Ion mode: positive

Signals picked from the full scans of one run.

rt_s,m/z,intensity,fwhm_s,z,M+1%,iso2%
42,385.893,1.3e2,4,-,-,-
42,270.939,9.2e1,5,-,-,-
43,223.979,6.3e2,4,-,-,-
43,640.834,5.4e2,4,-,-,-
43,638.834,4.4e2,4,-,-,-
43,639.833,4.2e2,4,-,-,-
43,641.827,4.1e2,4,-,-,-
43,671.782,3.9e2,4,1,68,43
43,670.782,3.0e2,4,-,-,-
43,382.905,3.0e2,4,-,-,-
43,225.981,2.8e2,4,-,-,-
43,413.857,2.5e2,4,-,-,-
43,384.903,2.4e2,4,-,-,-
43,183.960,1.9e2,4,-,-,-
43,268.937,1.9e2,5,-,-,-
43,643.817,1.9e2,3,-,-,-
43,202.967,1.6e2,4,-,-,-
43,415.854,1.5e2,4,-,-,-
43,410.898,1.2e2,2,-,-,-
43,644.812,1.2e2,3,-,-,-
43,702.735,1.1e2,3,1,57,-
43,214.912,1.1e2,5,-,-,-
43,110.001,8.5e2,3,-,-,-
43,182.957,5.6e2,4,-,-,-
43,200.967,4.1e2,4,-,-,-
43,213.909,4.0e2,4,-,-,-
43,254.933,3.7e2,4,-,-,-
43,111.011,3.6e2,5,-,-,-
43,112.009,3.6e2,5,-,-,-
43,669.780,3.4e2,4,-,-,-
43,140.962,3.4e2,5,1,14,-
43,184.958,2.1e2,4,1,21,-
43,114.991,1.8e2,5,-,-,-
43,383.909,1.7e2,4,-,-,-
43,414.861,1.7e2,4,-,-,-
43,700.737,1.6e2,4,-,-,-
43,201.970,1.5e2,4,-,-,-
43,231.921,1.5e2,3,-,-,-
43,524.864,1.1e2,4,-,-,-
43,612.839,1.0e2,3,-,-,-
43,412.893,9.4e1,4,-,-,-
43,269.940,9.3e1,4,-,-,-
43,296.927,8.7e1,4,-,-,-
43,614.827,8.6e1,3,-,-,-
44,299.887,1.4e2,5,-,-,-
44,112.971,1.3e2,5,-,-,-
44,270.936,1.1e2,3,-,-,-
44,526.861,1.0e2,4,-,-,-
44,444.808,9.8e1,4,-,-,-
44,527.851,9.4e1,3,-,-,-
44,555.818,9.1e1,4,-,-,-
44,215.910,8.9e1,4,-,-,-
44,151.036,1.5e2,5,-,-,-
44,128.022,1.5e2,5,-,-,-
46,320.848,1.2e3,2,-,-,-
47,274.862,3.1e2,3,-,-,-
47,442.769,2.3e2,3,-,-,-
47,276.858,8.9e1,3,-,-,-
47,510.747,8.6e1,2,-,-,-
47,632.602,2.6e2,3,-,-,-
47,700.578,2.1e2,3,-,-,-
47,616.627,2.1e2,2,-,-,-
47,294.835,1.1e2,2,-,-,-
47,702.581,1.1e2,3,-,-,-
47,968.415,8.8e1,2,-,-,-
48,290.831,2.7e3,3,-,-,-
48,206.875,1.6e3,3,-,-,-
48,122.925,1.0e3,4,-,-,-
48,292.834,9.2e2,3,-,-,-
48,542.691,6.5e2,3,-,-,-
48,458.740,5.8e2,3,-,-,-
48,208.879,5.5e2,3,-,-,-
48,460.739,2.4e2,2,-,-,-
48,548.651,2.2e2,2,-,-,-
48,124.926,2.1e2,3,-,-,-
48,291.840,1.5e2,3,-,-,-
48,374.790,1.4e2,3,-,-,-
48,190.912,1.3e2,3,-,-,-
48,790.494,1.0e2,2,-,-,-
48,792.497,8.9e1,2,-,-,-
48,708.545,1.2e2,3,-,-,-
49,208.968,7.8e2,2,-,-,-
49,112.900,4.1e2,2,-,-,-
49,204.865,3.0e2,2,-,-,-
49,175.117,1.9e2,2,-,-,-
50,185.029,4.7e2,2,-,-,-
50,171.016,2.8e2,2,-,-,-
50,222.024,2.5e2,2,-,-,-
50,296.052,1.5e2,2,-,-,-
50,105.115,1.1e2,3,-,-,-
51,258.100,2.4e2,3,-,-,-
51,305.123,1.8e2,3,-,-,-
51,174.892,1.8e2,5,-,-,-
51,148.055,6.9e2,3,-,-,-
51,130.048,5.7e2,4,-,-,-
51,102.059,1.7e2,4,-,-,-
52,147.076,3.5e2,4,-,-,-
52,104.073,2.1e2,2,-,-,-
52,177.060,8.3e1,2,-,-,-
52,219.021,1.8e2,5,-,-,-
